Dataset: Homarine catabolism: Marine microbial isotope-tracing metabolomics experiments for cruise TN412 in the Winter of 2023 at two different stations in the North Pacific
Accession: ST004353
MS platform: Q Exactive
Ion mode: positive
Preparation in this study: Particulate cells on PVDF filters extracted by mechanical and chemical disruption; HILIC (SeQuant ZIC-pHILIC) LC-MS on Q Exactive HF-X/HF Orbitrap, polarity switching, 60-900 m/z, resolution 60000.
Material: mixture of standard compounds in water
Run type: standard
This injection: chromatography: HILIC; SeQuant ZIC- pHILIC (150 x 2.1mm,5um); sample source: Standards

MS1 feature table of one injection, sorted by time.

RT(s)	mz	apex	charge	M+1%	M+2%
597	137.984	3.4e4	-	-	-
597	89.108	2.9e4	-	-	-
598	241.068	4.4e4	-	-	-
599	139.018	3.1e5	-	-	-
599	138.066	1.3e5	-	-	-
599	64.017	8.7e4	-	-	-
599	91.051	6.0e4	-	-	-
599	112.050	5.8e4	-	-	-
599	234.134	5.3e4	-	-	-
599	60.058	5.2e4	-	-	-
599	98.060	3.8e4	-	-	-
600	276.082	5.9e4	-	-	-
600	112.175	3.7e4	-	-	-
600	222.113	3.5e4	-	-	-
600	182.033	3.1e4	-	-	-
600	336.326	4.5e4	-	-	-
600	82.946	3.6e4	-	-	-
600	142.004	2.8e4	-	-	-
600	199.180	2.8e4	-	-	-
600	127.112	2.7e4	-	-	-
601	179.005	3.0e5	-	-	-
601	139.050	2.9e5	-	-	-
601	126.066	2.8e5	-	-	-
601	136.062	2.7e5	-	-	-
601	123.067	2.7e5	-	-	-
601	128.082	2.6e5	-	-	-
601	125.071	2.5e5	-	-	-
601	89.072	2.2e5	-	-	-
601	252.109	2.1e5	-	-	-
601	152.082	2.1e5	-	-	-
601	125.082	2.1e5	-	-	-
601	127.087	1.7e5	-	-	-
601	166.098	1.6e5	-	-	-
601	111.056	1.6e5	-	-	-
601	100.051	1.6e5	-	-	-
601	157.097	1.5e5	-	-	-
601	103.087	1.5e5	-	-	-
601	100.040	1.4e5	-	-	-
601	165.114	1.3e5	-	-	-
601	129.066	1.3e5	-	-	-
601	111.092	1.3e5	-	-	-
601	206.103	1.2e5	-	-	-
601	69.045	1.1e5	-	-	-
601	80.948	1.0e5	-	-	-
601	176.093	1.0e5	-	-	-
601	144.077	1.0e5	-	-	-
601	87.056	9.9e4	-	-	-
601	103.051	7.1e4	-	-	-
601	123.056	6.4e4	-	-	-
601	109.076	6.3e4	-	-	-
601	195.123	5.9e4	-	-	-
601	117.103	5.9e4	-	-	-
601	72.045	5.4e4	-	-	-
601	96.056	5.2e4	-	-	-
601	226.108	4.4e4	-	-	-
601	138.055	4.3e4	-	-	-
601	292.036	4.3e4	-	-	-
601	105.069	3.7e4	-	-	-
601	141.114	3.6e4	-	-	-
601	96.045	3.5e4	-	-	-
601	128.071	3.4e4	-	-	-
601	256.166	3.3e4	-	-	-
601	245.150	3.1e4	-	-	-
602	180.045	2.8e4	-	-	-
603	204.910	5.1e4	-	-	-
604	316.189	4.1e4	-	-	-
604	141.007	3.2e4	-	-	-
604	186.912	3.2e4	-	-	-
604	237.074	2.6e4	-	-	-
605	113.109	1.3e5	-	-	-
605	198.185	4.8e4	-	-	-
605	275.091	4.6e4	-	-	-
605	353.936	4.6e4	-	-	-
605	187.144	4.5e4	-	-	-
605	97.089	3.4e4	-	-	-
606	399.109	3.6e4	-	-	-
606	222.952	2.7e4	-	-	-
606	158.154	2.6e4	-	-	-
607	91.030	5.2e4	-	-	-
607	220.920	5.0e4	-	-	-
607	340.348	3.1e4	-	-	-
607	101.026	2.9e4	-	-	-
607	318.112	2.8e4	-	-	-
608	226.936	1.7e5	1	19	-
609	340.029	4.2e4	-	-	-
609	279.159	3.9e4	-	-	-
609	84.064	2.7e4	-	-	-
610	115.095	4.1e4	-	-	-
610	234.185	3.9e4	-	-	-
611	180.159	5.6e4	-	-	-
611	112.062	4.3e4	-	-	-
612	123.007	4.9e4	-	-	-
612	114.128	3.5e4	-	-	-
613	188.942	7.0e4	-	-	-
613	241.003	4.5e4	-	-	-
614	101.060	8.7e4	-	-	-
614	263.235	8.5e4	-	-	-
614	261.030	7.8e4	-	-	-
614	107.071	5.1e4	-	-	-
614	60.058	3.9e4	-	-	-
615	250.051	1.7e5	-	-	-
615	306.118	1.3e5	-	-	-
615	113.109	1.2e5	-	-	-
615	445.165	6.9e4	-	-	-
615	368.097	6.2e4	-	-	-
615	354.099	4.6e4	-	-	-
615	159.121	4.6e4	-	-	-
615	88.051	3.9e4	-	-	-
615	228.015	1.0e5	-	-	-
615	268.007	6.8e4	-	-	-
615	274.057	6.1e4	-	-	-
615	112.062	5.8e4	-	-	-
615	75.100	3.9e4	-	-	-
615	150.027	3.6e4	-	-	-
616	95.050	9.4e4	-	-	-
616	292.014	8.3e4	-	-	-
616	250.010	8.0e4	-	-	-
616	229.049	6.6e4	-	-	-
616	333.979	6.6e4	-	-	-
616	190.031	5.2e4	-	-	-
617	210.017	1.9e5	-	-	-
617	294.952	9.2e4	-	-	-
617	77.039	5.7e4	-	-	-
617	167.053	5.2e4	-	-	-
618	75.027	1.0e5	-	-	-
618	315.981	6.6e4	-	-	-
618	217.107	3.6e4	-	-	-
619	74.024	1.2e5	-	-	-
619	261.121	4.4e4	-	-	-
620	102.092	2.9e5	-	-	-
620	123.967	3.0e4	-	-	-
621	103.039	2.3e5	-	-	-
621	136.022	1.0e5	-	-	-
621	454.172	8.6e4	-	-	-
621	88.113	7.5e4	-	-	-
621	114.128	4.8e4	-	-	-
622	122.081	1.8e5	-	-	-
622	163.110	1.8e5	-	-	-
622	60.082	4.6e4	-	-	-
622	234.185	4.5e4	-	-	-
622	220.920	4.4e4	-	-	-
623	211.058	1.8e5	-	-	-
623	221.102	1.7e5	-	-	-
623	171.065	1.3e5	-	-	-
623	304.151	1.0e5	-	-	-
623	282.155	6.9e4	-	-	-
624	207.124	2.8e5	-	-	-
624	60.045	2.5e5	-	-	-
624	84.045	2.5e5	-	-	-
624	69.045	2.1e5	-	-	-
624	236.114	1.7e5	-	-	-
624	81.045	1.6e5	-	-	-
624	60.064	1.6e5	-	-	-
624	234.134	1.5e5	-	-	-
624	208.108	1.4e5	-	-	-
624	162.929	1.2e5	-	-	-
624	202.922	1.2e5	-	-	-
624	137.984	8.3e4	-	-	-
624	244.118	7.2e4	-	-	-
624	60.058	7.0e4	-	-	-
624	324.166	6.7e4	-	-	-
624	128.071	6.0e4	-	-	-
624	94.546	5.4e4	-	-	-
625	284.295	8.1e4	-	-	-
626	147.115	2.2e5	-	-	-
626	113.109	9.8e4	-	-	-
626	251.985	6.0e4	-	-	-
626	215.088	5.0e4	-	-	-
626	259.058	4.9e4	-	-	-
627	91.030	5.3e4	-	-	-
627	284.927	5.3e4	-	-	-
627	123.007	4.4e4	-	-	-
627	100.025	2.3e5	-	-	-
627	88.022	1.1e5	-	-	-
627	250.075	4.6e4	-	-	-
629	60.082	6.1e4	-	-	-
629	149.117	5.9e4	-	-	-
630	635.110	1.8e5	1	25	-
630	429.093	9.3e4	-	-	-
630	187.945	5.6e4	-	-	-
630	407.098	4.5e4	-	-	-
630	228.232	4.2e4	-	-	-
630	209.101	3.2e4	-	-	-
630	111.805	3.2e4	-	-	-
631	103.087	8.4e4	-	-	-
631	220.133	5.8e4	-	-	-
631	119.036	3.3e4	-	-	-
632	113.109	1.2e5	-	-	-
632	75.100	4.7e4	-	-	-
633	145.086	1.5e5	-	-	-
633	229.104	1.3e5	-	-	-
633	261.121	4.6e4	-	-	-
633	111.039	4.2e4	-	-	-
633	259.148	4.1e4	-	-	-
634	387.135	1.3e5	-	-	-
634	408.114	6.0e4	-	-	-
634	158.081	3.7e4	-	-	-
634	293.124	3.5e4	-	-	-
635	211.094	2.8e5	-	-	-
635	102.128	3.4e4	-	-	-
